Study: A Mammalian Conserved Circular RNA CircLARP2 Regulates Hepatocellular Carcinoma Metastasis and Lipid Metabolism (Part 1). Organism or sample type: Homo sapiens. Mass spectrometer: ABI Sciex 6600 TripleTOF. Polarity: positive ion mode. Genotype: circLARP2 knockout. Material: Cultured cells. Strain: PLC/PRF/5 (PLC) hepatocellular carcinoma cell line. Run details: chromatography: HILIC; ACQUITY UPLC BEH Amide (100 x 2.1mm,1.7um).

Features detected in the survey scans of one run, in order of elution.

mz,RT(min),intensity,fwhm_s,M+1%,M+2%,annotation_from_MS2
264.2680,10.71,6.1e7,5,16,-,
538.5183,10.71,5.1e7,6,35,6,Cer 34:1;O2; C34H67NO3 [M+H]+
732.5880,10.72,1.9e8,8,47,10,C41H82NO7P [M+H]+
808.5808,10.72,2.8e7,12,44,-,
776.5572,10.75,4.9e7,6,50,17,C45H79NO7P+
768.5515,10.77,4.7e7,7,42,19,
818.6037,10.78,4.0e8,7,57,-,
749.5866,10.78,2.4e8,9,-,-,
750.5414,10.78,1.3e8,7,51,-,
770.6031,10.78,1.1e8,15,49,11,
758.6034,10.78,8.6e7,8,44,-,
782.6041,10.78,2.8e7,9,44,-,
748.5831,10.82,5.2e8,9,-,-,C41H82NO8P [M+H]+
750.5894,10.82,6.1e7,8,17,-,
812.6142,10.83,5.7e8,10,51,15,C46H87NO8P+
768.5881,10.83,2.0e8,7,50,-,
631.5646,10.83,6.6e7,7,45,11,C41H75O4+
796.6189,10.86,1.4e8,21,47,-,
726.5416,10.86,5.1e7,7,42,15,
794.6032,10.89,1.0e8,12,54,-,C46H84NO7P [M+H]+
718.5365,10.90,8.3e8,7,45,11,C39H77NO8P+
733.6206,10.90,4.6e7,7,46,11,C41H85N2O6P [M+H]+
577.5178,10.91,3.5e8,7,40,9,C37H69O4+
1436.0660,10.91,4.8e7,5,91,38,
764.5723,10.91,2.8e7,6,64,-,
663.4521,10.92,3.1e8,6,47,11,
708.5100,10.92,6.3e7,6,47,16,
607.3898,10.92,3.4e7,6,41,8,
1486.0833,10.93,4.3e7,6,96,-,
1462.0815,10.93,3.9e7,6,87,40,
768.5519,10.97,7.4e8,6,50,13,
820.6195,10.97,3.6e8,8,49,-,C48H86NO7P [M+H]+
627.5334,10.97,2.0e8,6,49,12,C41H71O4+
846.6349,10.97,4.2e7,8,54,-,C50H88NO7P [M+H]+
744.5519,10.99,6.7e8,10,47,13,C41H78NO8P [M+H]+
794.5671,10.99,7.8e7,7,53,15,C45H80NO8P [M+H]+
1512.0970,10.99,5.1e7,6,93,50,
1488.0926,10.99,3.6e7,8,83,41,
718.5724,11.02,1.7e9,8,46,-,C40H80NO7P [M+H]+
603.5334,11.02,2.9e8,9,43,10,C39H71O4+
1462.1570,11.05,4.7e7,6,100,-,
568.5652,11.07,6.0e7,6,36,10,C36H74NO3+
744.5878,11.08,3.1e9,8,47,-,
1488.1725,11.09,1.1e8,5,93,55,
822.6345,11.11,1.3e8,8,50,17,
1518.1830,11.11,5.3e7,5,87,-,
1514.1876,11.11,3.1e7,7,91,-,
774.5986,11.12,1.0e9,11,48,13,
794.6039,11.12,1.9e8,7,53,-,C46H84NO7P [M+H]+
1464.1697,11.13,3.5e7,11,97,-,
770.6037,11.15,6.4e8,10,51,-,
1491.1893,11.15,4.4e7,9,-,-,
720.5882,11.17,1.3e9,8,44,11,C40H83NO7P+
800.6144,11.17,5.1e8,9,50,16,C45H86NO8P [M+H]+
1520.2086,11.17,3.2e7,18,-,-,
776.5568,11.18,3.6e8,7,51,-,C45H79NO7P+
1466.1855,11.20,7.6e7,6,76,42,
1516.2001,11.20,3.5e7,12,81,-,
1521.2077,11.20,2.8e7,6,-,-,
726.5413,11.22,8.5e7,8,52,13,
752.5568,11.22,4.2e7,21,-,-,
746.6035,11.26,5.0e9,11,47,12,
1492.2019,11.26,1.8e8,9,92,50,
768.5859,11.26,3.7e7,14,-,-,
1518.2176,11.31,6.4e7,9,98,-,
778.5724,11.33,7.3e7,8,50,-,C45H81NO7P+
796.6194,11.34,2.6e8,8,49,-,
772.6191,11.35,1.2e9,11,49,12,C44H87NO7P+
822.6351,11.37,1.2e8,8,54,18,C48H88NO7P [M+H]+
732.5881,11.38,1.2e8,9,45,-,C41H83NO7P+
794.5670,11.40,3.3e7,7,48,-,C45H81NO8P+
676.5260,11.41,3.5e7,7,43,10,
826.6300,11.42,7.2e7,10,58,16,
770.5671,11.44,6.6e7,12,47,-,C43H81NO8P+
812.6144,11.46,2.7e8,6,51,-,C46H87NO8P+
838.6299,11.46,8.0e7,8,49,16,
758.6040,11.47,1.4e8,18,50,-,C43H84NO7P [M+H]+
591.5336,11.47,3.4e7,7,42,12,
561.5231,11.49,9.0e7,8,40,-,C37H69O3+
732.5519,11.49,8.0e7,8,45,-,
702.5414,11.50,8.5e8,9,43,11,C39H76NO7P [M+H]+
1404.0777,11.50,5.8e7,6,81,37,C78H153N2O14P2+
339.2887,11.50,4.5e7,8,25,-,C21H39O3+
364.2602,11.50,3.5e7,8,17,-,
846.6351,11.50,3.3e7,7,59,-,C50H88NO7P [M+H]+
1454.0923,11.52,2.7e7,6,90,60,
734.6039,11.53,3.2e8,8,46,11,C41H84NO7P [M+H]+
752.5570,11.53,3.0e8,7,46,12,
758.5673,11.53,3.6e7,11,-,-,C42H81NO8P+
728.5571,11.54,2.8e8,8,44,12,C41H79NO7P+
760.6193,11.54,1.1e8,9,-,-,C43H87NO7P+
778.5728,11.54,9.8e7,7,54,17,C45H81NO7P+
864.6457,11.54,5.8e7,7,53,16,C50H90NO8P [M+H]+
820.6195,11.54,3.7e7,6,56,-,C48H86NO7P [M+H]+
587.5387,11.54,2.9e7,9,45,-,C39H71O3+
762.5984,11.59,6.8e8,6,47,12,C42H85NO8P+
684.2013,11.59,5.0e7,5,68,46,
785.6517,11.60,2.8e8,7,51,13,C45H89N2O6P [M+H]+
759.6360,11.64,1.6e8,7,29,-,SM 38:1;O2; C43H87N2O6P [M+H]+
788.6141,11.68,5.3e9,11,49,14,C44H86NO8P [M+H]+
1576.2237,11.68,1.8e8,8,99,54,
814.6297,11.70,1.7e9,15,52,15,C46H88NO8P [M+H]+
1602.2389,11.71,1.0e8,9,105,56,
811.6669,11.78,4.0e8,9,55,15,SM 42:3;O2; C47H91N2O6P [M+H]+
822.6343,11.78,3.0e7,10,-,-,C48H88NO7P [M+H]+
735.6078,11.79,3.2e7,9,-,-,
785.6520,11.80,2.0e8,8,50,12,C45H89N2O6P [M+H]+
770.5678,11.80,1.6e8,7,49,13,C43H81NO8P+
629.5488,11.80,4.6e7,7,47,10,
810.5969,11.83,3.6e7,24,-,-,C44H86NNaO8P+
760.6195,11.85,2.3e8,10,49,11,C43H87NO7P+
798.6350,11.85,1.1e8,12,55,14,PC O-38:3; C46H88NO7P [M+H]+
784.6194,11.85,2.8e7,10,-,-,C45H86NO7P [M+H]+
804.5887,11.86,3.2e7,7,48,15,C47H83NO7P+
846.6353,11.93,8.7e7,7,55,-,C50H88NO7P [M+H]+
836.6123,11.93,3.9e7,12,56,-,C46H88NNaO8P+
840.6458,11.94,2.8e8,12,52,16,
548.5391,11.94,1.1e8,6,42,9,Cer 36:1;O2; C36H71NO3 [M+H-H2O]+
776.6147,11.94,7.9e7,11,53,14,C43H87NO8P+
778.5726,11.94,4.1e7,6,46,-,C45H80NO7P [M+H]+
566.5496,11.94,3.1e7,6,39,8,Cer 36:1;O2; C36H71NO3 [M+H]+
796.6198,11.99,9.5e7,8,52,-,
1492.1296,12.04,8.3e7,6,95,48,
746.5678,12.05,1.0e9,7,47,12,
605.5491,12.05,3.8e8,7,44,11,C39H73O4+
802.6303,12.05,2.5e8,22,51,17,PC 37:1; C45H88NO8P [M+H]+
772.5833,12.05,1.3e8,7,48,15,C43H83NO8P+
786.6362,12.05,1.1e8,7,40,-,
760.5831,12.05,6.8e7,29,-,-,C42H82NO8P [M+H]+
787.6681,12.05,5.6e7,7,47,13,
716.5568,12.05,5.3e7,8,42,21,C40H78NO7P [M+H]+
631.5648,12.05,4.3e7,8,43,11,C41H75O4+
754.5729,12.05,4.1e7,11,45,13,C43H81NO7P+
761.6525,12.09,5.0e7,7,47,12,
1468.9228,12.10,3.5e7,7,87,37,
848.6508,12.11,1.7e8,8,55,-,
866.6616,12.11,3.7e7,11,51,18,
824.6507,12.13,3.3e7,21,53,15,C48H91NO7P+
746.6042,12.14,1.7e8,9,49,-,
799.6689,12.17,3.9e8,9,54,15,C46H92N2O6P+
821.6510,12.19,3.3e7,7,-,-,C46H91N2O6P [M+Na]+
798.6354,12.20,1.5e8,10,-,-,C46H88NO7P [M+H]+
772.6194,12.23,8.9e8,9,48,-,C44H87NO7P+
828.6459,12.23,1.1e8,9,51,17,C47H91NO8P+
794.6018,12.24,5.9e7,9,41,-,
822.6339,12.27,2.9e7,9,50,-,
1197.7942,12.28,3.7e7,8,71,28,
1175.8122,12.28,2.9e7,8,78,29,
748.6195,12.35,8.0e8,9,47,12,C42H86NO7P [M+H]+
754.5728,12.35,6.3e7,6,50,13,C43H81NO7P+
770.6018,12.35,5.4e7,8,45,-,C42H86NNaO7P+
565.5657,12.35,4.5e7,6,35,9,
596.5964,12.39,7.1e7,7,42,10,C38H78NO3+
1134.7856,12.39,5.7e7,7,68,29,
1156.7675,12.39,2.9e7,7,69,26,
774.6348,12.40,1.1e9,11,-,-,C44H89NO7P+
799.6372,12.40,5.2e7,10,-,-,
806.6041,12.40,3.0e7,8,54,16,C47H85NO7P+
777.6451,12.40,2.7e7,11,-,-,
775.6382,12.44,5.6e8,11,27,-,
796.6173,12.44,7.6e7,12,-,-,
824.6508,12.44,7.2e7,10,-,-,C48H90NO7P [M+H]+
772.5829,12.44,6.4e7,7,51,-,C43H83NO8P+
850.6666,12.48,8.7e7,10,53,17,PC O-42:5; C50H92NO7P [M+H]+
825.6528,12.48,3.7e7,10,-,-,
797.6207,12.48,3.6e7,12,-,-,
704.5570,12.54,3.2e7,8,45,-,
800.6505,12.59,4.7e8,7,50,13,
826.6658,12.59,4.3e7,8,52,-,
730.5726,12.60,3.1e8,8,48,11,C41H81NO7P+
589.5542,12.60,3.0e7,8,49,-,C39H73O3+
994.7147,12.62,4.0e7,5,57,19,
758.2200,12.63,5.7e7,6,72,59,
762.6352,12.63,4.5e7,9,50,12,PC O-35:0; C43H88NO7P [M+H]+
630.6169,12.65,5.7e7,6,49,12,C42H80NO2+
972.7326,12.66,9.6e7,6,58,20,C54H101NO13 [M+H]+
954.7217,12.66,4.7e7,6,69,23,
813.6821,12.70,5.0e9,8,52,15,C47H93N2O6P [M+H]+
1626.3599,12.70,1.1e8,6,105,60,
790.6302,12.70,4.4e7,8,45,14,C44H89NO8P+
946.7174,12.73,3.9e7,7,60,20,C52H99NO13 [M+H]+
1600.3451,12.76,3.2e7,6,111,62,
787.6668,12.80,1.6e9,7,50,14,
842.6614,12.80,3.7e8,11,50,15,C48H92NO8P [M+H]+
756.5887,12.80,6.1e7,7,52,14,C43H83NO7P+
816.6460,12.81,4.3e8,9,54,15,PC 38:1; C46H90NO8P [M+H]+
577.5180,12.81,2.9e7,7,43,10,C37H69O4+
809.6490,12.82,9.9e7,8,51,14,
617.5103,12.84,4.3e7,6,44,9,
339.2888,12.85,5.1e7,8,27,3,C21H39O3+
603.5335,12.85,3.6e7,7,42,12,
638.5706,12.85,2.7e7,7,49,11,DG 36:2; C39H72O5 [M+NH4]+
868.6771,12.88,1.0e8,12,54,17,C50H95NO8P+
643.5258,12.88,6.6e7,7,44,9,
835.6645,12.94,1.7e8,8,51,15,C47H93N2NaO6P+
642.5783,13.03,2.8e7,6,47,11,
602.5859,13.06,7.1e7,6,43,-,C40H76NO2+
792.6692,13.08,2.1e8,6,55,17,
832.6618,13.08,1.8e8,7,53,17,
810.6801,13.08,1.5e8,6,54,16,HexCer 42:2;O2; C48H91NO8 [M+H]+
630.6169,13.08,1.0e8,6,46,12,C42H80NO2+
576.5703,13.08,6.9e7,6,44,10,
815.6979,13.12,4.0e8,8,53,15,C47H96N2O6P+
837.6801,13.13,3.6e7,10,49,-,
1339.8809,13.15,2.7e7,8,85,38,
628.6013,13.16,1.8e8,7,45,-,C42H78NO2+
766.6538,13.16,1.1e8,7,54,15,C46H89NO8 [M+H-H2O]+
784.6643,13.16,8.3e7,7,50,14,HexCer 40:1;O2; C46H89NO8 [M+H]+
646.6119,13.16,6.2e7,7,46,-,C42H79NO3 [M+H]+
604.6015,13.16,4.9e7,7,45,10,
668.5938,13.18,5.5e7,7,47,12,
806.6462,13.18,9.5e7,7,51,16,
789.6826,13.20,1.4e8,8,52,14,C45H93N2O6P [M+H]+
876.6822,13.20,4.8e7,9,64,-,
602.5858,13.21,7.8e7,6,44,-,C40H76NO2+
827.7007,13.25,1.1e8,8,59,16,
800.6511,13.29,9.7e7,13,-,-,
826.6671,13.29,4.4e7,16,-,-,PC O-40:3; C48H92NO7P [M+H]+
823.6654,13.33,1.3e8,9,50,15,
801.6835,13.34,5.5e8,9,54,15,
1177.8279,13.38,3.6e7,6,69,29,
1199.8098,13.39,7.5e7,8,70,27,
776.6511,13.41,3.8e7,10,48,13,C44H90NO7P [M+H]+
1158.7829,13.46,7.0e7,7,67,25,
632.6327,13.46,3.4e7,8,45,10,C42H82NO2+
1136.8010,13.48,8.1e7,7,66,26,
802.6645,13.52,8.8e7,9,53,14,
852.6831,13.52,3.1e7,15,56,25,PC O-42:4; C50H94NO7P [M+H]+
832.2386,13.54,4.6e7,6,76,69,
616.6014,13.57,9.5e7,7,44,-,Cer 41:2;O2; C41H79NO3 [M+H-H2O]+
656.5938,13.57,5.3e7,6,46,10,
634.6120,13.57,2.7e7,7,41,11,Cer 41:2;O2; C41H79NO3 [M+H]+
758.6041,13.61,2.9e7,11,49,-,
590.5860,13.63,3.6e7,7,42,10,C39H76NO2+
822.6711,13.63,2.7e7,11,-,-,
820.6620,13.67,6.3e7,6,56,-,
780.6696,13.68,5.5e7,6,52,15,C47H91NO8 [M+H-H2O]+
798.6800,13.68,3.3e7,6,55,17,HexCer 41:1;O2; C47H91NO8 [M+H]+
624.6278,13.68,2.9e7,7,44,11,
996.7303,13.72,8.2e7,6,61,20,
603.5311,13.73,3.3e7,6,40,-,
577.5156,13.73,3.3e7,5,46,-,
974.7479,13.75,2.3e8,6,60,21,Hex2Cer 42:1;O2; C54H103NO13 [M+H]+
632.6326,13.75,1.4e8,6,46,11,C42H82NO2+
616.6016,13.75,3.0e7,6,50,-,C41H78NO2+
956.7375,13.76,1.3e8,6,60,22,
619.5261,13.76,5.4e7,5,41,10,
870.6924,13.77,3.2e8,7,56,16,C50H96NO8P [M+H]+
841.7140,13.77,2.2e8,6,54,17,C49H98N2O6P+
896.7085,13.77,4.7e7,7,60,18,
844.6774,13.79,1.3e8,13,54,16,PC 40:1; C48H94NO8P [M+H]+
647.4572,13.81,8.0e8,8,48,12,
815.6977,13.84,4.4e9,9,53,15,C47H96N2O6P+
1630.3907,13.84,8.3e7,6,103,60,
837.6799,13.92,2.8e8,13,54,14,
648.6274,14.06,3.2e8,7,47,11,Cer 42:2;O2; C42H81NO3 [M+H]+
670.6094,14.06,1.9e8,7,45,11,
264.2680,14.06,1.0e8,10,20,-,
612.6065,14.06,9.1e7,7,46,-,
1318.2309,14.06,5.0e7,6,92,38,
630.6168,14.08,1.2e9,7,47,-,C42H80NO2+
622.6119,14.15,1.2e8,7,45,10,Cer 40:1;O2; C40H79NO3 [M+H]+
604.6013,14.16,4.2e8,7,45,10,C40H78NO2+
644.5939,14.16,4.8e7,7,45,13,
586.5911,14.16,3.3e7,7,41,-,
794.6847,14.18,4.9e8,7,53,16,C48H93NO8 [M+H-H2O]+
812.6953,14.18,3.3e8,7,55,16,HexCer 42:1;O2; C48H93NO8 [M+H]+
834.6772,14.18,2.5e8,8,54,16,
632.6317,14.18,2.4e8,8,46,11,
829.7156,14.18,7.5e7,7,56,16,
614.6221,14.18,3.2e7,7,51,12,
817.7136,14.22,1.3e8,8,52,14,
630.6170,14.27,2.6e8,7,47,-,C42H80NO2+
648.6276,14.27,8.1e7,7,46,-,C42H81NO3 [M+H]+
670.6095,14.28,9.1e7,7,47,-,
906.2577,14.31,3.2e7,7,91,78,
650.6434,14.44,5.6e7,7,46,-,C42H83NO3 [M+H]+
624.6280,14.49,3.4e7,7,43,10,Cer 40:0;O2; C40H81NO3 [M+H]+
830.6970,14.49,3.0e7,12,55,16,C48H97NO7P+
644.6331,14.56,2.8e7,7,48,-,C43H82NO2+
618.6171,14.65,2.1e8,7,46,11,C41H80NO2+
658.6096,14.65,8.4e7,7,48,11,
636.6277,14.65,5.2e7,7,47,12,Cer 41:1;O2; C41H81NO3 [M+H]+
898.7240,14.72,4.4e7,12,60,19,C52H100NO8P [M+H]+
605.5469,14.79,2.8e7,9,41,-,
872.7082,14.80,1.2e8,9,55,17,C50H98NO8P [M+H]+
647.5572,14.80,6.6e7,7,43,10,
843.7297,14.82,6.1e7,8,54,17,C49H99N2O6P [M+H]+
980.2764,15.02,2.8e7,7,94,88,
658.6483,15.04,5.0e7,7,51,-,C44H84NO2+
632.6324,15.12,1.3e9,8,47,11,C42H82NO2+
650.6430,15.12,3.6e8,8,48,12,Cer 42:1;O2; C42H83NO3 [M+H]+
672.6250,15.12,1.6e8,10,46,12,
614.6222,15.12,1.0e8,6,48,11,
1322.2621,15.12,6.4e7,8,97,48,
264.2680,15.14,9.8e7,6,20,2,
646.6487,15.41,3.4e7,6,-,-,C43H84NO2+
652.6591,15.44,4.7e7,7,48,12,
646.6485,15.58,4.8e7,7,48,12,C43H84NO2+
1054.2951,15.61,3.0e7,6,101,98,
900.7396,15.65,3.1e7,11,59,20,C52H102NO8P [M+H]+
727.6195,15.70,2.7e7,7,45,12,
882.7313,15.85,1.1e8,6,66,22,
636.6640,15.85,6.3e7,5,48,10,
660.6638,15.94,1.2e8,6,48,13,C44H86NO2+
678.6744,15.94,3.8e7,6,50,11,Cer 44:1;O2; C44H87NO3 [M+H]+
1373.9465,15.96,5.6e7,9,85,38,
547.4711,15.97,5.5e7,11,39,-,C35H63O4+
1390.9734,15.97,3.8e7,8,87,41,
1399.9621,16.04,7.9e7,8,83,40,
575.5023,16.04,7.7e7,13,42,-,
1416.9879,16.04,5.2e7,8,86,53,
1421.9419,16.04,3.3e7,8,87,45,
573.4865,16.05,6.3e7,8,40,-,
601.5178,16.05,4.3e7,10,43,-,C39H69O4+
1128.3136,16.07,3.1e7,6,110,104,
1425.9772,16.10,4.5e7,9,81,41,
1443.0039,16.10,2.7e7,9,90,-,
969.8339,16.25,6.5e7,10,65,22,
1423.9581,16.36,4.5e7,7,83,47,
1375.9622,16.36,3.0e7,8,83,39,
1401.9777,16.37,1.6e8,9,86,41,
1419.0038,16.37,1.1e8,9,88,42,
576.5056,16.38,1.3e8,11,27,-,
547.4711,16.38,3.4e7,12,-,-,C35H63O4+
863.6889,16.40,8.3e8,6,65,23,
880.7153,16.40,5.4e8,6,67,22,
908.7467,16.40,5.3e8,6,69,24,
885.6713,16.40,4.6e7,6,63,24,
781.6111,16.40,3.0e7,6,56,21,
575.5022,16.41,3.3e8,11,-,-,
1203.3336,16.41,3.1e7,5,93,68,
549.4869,16.41,3.1e7,11,33,-,
1427.9925,16.45,1.4e8,8,89,42,
1445.0193,16.45,9.4e7,8,91,57,
766.6900,16.45,6.0e7,6,54,25,TG 44:1; C47H88O6 [M+NH4]+
794.7199,16.45,4.4e7,7,48,13,
792.7056,16.46,7.2e7,7,53,-,
601.5177,16.48,1.4e8,9,44,-,C39H69O4+
820.7365,16.48,5.8e7,9,59,18,
1449.9725,16.48,3.7e7,8,86,46,
1471.0349,16.49,3.5e7,8,86,98,
1454.0087,16.51,4.7e7,9,94,45,
818.7214,16.51,3.9e7,11,61,-,
846.7524,16.52,3.3e7,12,61,-,
1415.9929,16.57,3.1e7,8,90,45,
589.5179,16.58,2.9e7,11,43,-,C38H69O4+
894.7528,16.67,4.2e7,7,65,-,
922.7829,16.67,4.1e7,7,63,-,
920.7683,16.68,3.2e7,7,71,-,
1421.0189,16.71,3.7e7,8,80,43,
806.7215,16.71,3.7e7,8,61,-,TG 47:2; C50H92O6 [M+NH4]+
834.7523,16.71,3.1e7,7,54,18,
575.5022,16.73,1.8e8,8,40,-,
1430.0081,16.73,1.6e8,8,88,43,
1403.9933,16.73,6.1e7,8,86,38,
1451.9890,16.73,4.8e7,8,85,-,
1023.8807,16.73,4.6e7,7,69,26,
1049.8966,16.73,3.4e7,8,73,25,
603.5334,16.74,1.6e8,10,45,11,C39H71O4+
1447.0347,16.74,1.1e8,8,89,50,
601.5178,16.78,8.5e7,9,44,-,C39H69O4+
1456.0239,16.78,6.8e7,8,89,43,
1473.0507,16.78,5.0e7,8,95,96,
870.7527,16.83,3.8e7,8,66,-,
898.7821,16.83,3.1e7,7,56,-,
794.7212,16.90,4.7e8,6,56,21,
768.7059,16.90,1.1e8,5,47,14,
495.4399,16.90,6.3e7,6,33,6,C31H59O4+
523.4718,16.90,5.1e7,7,41,7,
820.7367,16.91,6.5e8,7,56,-,TG 48:2; C51H94O6 [M+NH4]+
848.7666,16.91,2.6e8,8,53,17,
549.4868,16.91,1.7e8,7,40,-,C35H65O4+
521.4555,16.91,1.3e8,6,40,-,C33H61O4+
799.6769,16.91,3.9e7,7,61,18,
547.4711,16.94,7.8e7,7,40,-,C35H63O4+
825.6926,16.94,6.6e7,8,55,19,C51H94O6 [M+Na]+
846.7523,16.95,3.8e8,10,61,-,TG 50:3; C53H96O6 [M+NH4]+
874.7827,16.95,1.5e8,11,59,20,
851.7082,16.95,4.9e7,7,59,20,C53H96O6 [M+Na]+
872.7681,17.02,1.7e8,10,64,-,
1432.0231,17.03,2.9e7,8,89,42,
577.5180,17.04,9.2e7,8,41,10,C37H69O4+
1458.0393,17.04,3.7e7,9,90,44,
922.7837,17.06,1.8e8,5,67,-,
714.6168,17.06,6.6e7,5,58,16,CE 22:6; C49H76O2 [M+NH4]+
719.5723,17.06,4.2e7,5,47,14,
976.8313,17.06,3.2e7,7,72,-,
369.3508,17.07,2.1e8,5,29,4,C27H45+
948.8000,17.07,1.4e8,5,67,-,
896.7682,17.07,4.7e7,5,67,-,C57H98O6 [M+NH4]+
1077.9278,17.07,3.0e7,7,69,30,
1051.9120,17.08,5.8e7,7,71,26,
782.7215,17.08,3.0e7,7,60,16,TG 45:0; C48H92O6 [M+NH4]+
808.7370,17.09,1.6e8,6,57,21,
563.5025,17.09,4.3e7,6,37,8,C36H67O4+
834.7524,17.10,2.7e8,6,60,-,TG 49:2; C52H96O6 [M+NH4]+
862.7821,17.10,1.2e8,7,56,16,
535.4711,17.10,4.4e7,6,36,-,C34H63O4+
839.7081,17.10,3.5e7,7,56,17,C52H96O6 [M+Na]+
